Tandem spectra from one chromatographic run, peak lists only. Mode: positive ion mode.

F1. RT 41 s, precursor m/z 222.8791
164.920/100
205.097/5
205.133/3
96.922/2
145.050/1
177.102/1
163.086/1

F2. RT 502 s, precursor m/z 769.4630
769.464/100
709.439/22
225.196/14
691.429/12
91.054/11
173.080/8
548.852/8
119.086/7
193.086/7
107.085/7

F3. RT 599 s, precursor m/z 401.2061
365.230/100
401.206/53
253.141/18

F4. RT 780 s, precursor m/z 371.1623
371.163/100
124.087/88
125.090/35
90.977/34
326.334/16
220.934/10
268.264/10
314.141/9
319.876/8
314.172/6

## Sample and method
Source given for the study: Ocean Environmental Samples
Acquired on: Q Exactive
Method: Q Exactive LC-MS
Data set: 220420 PlumesBlooms EnvMetabOrbi
Accession: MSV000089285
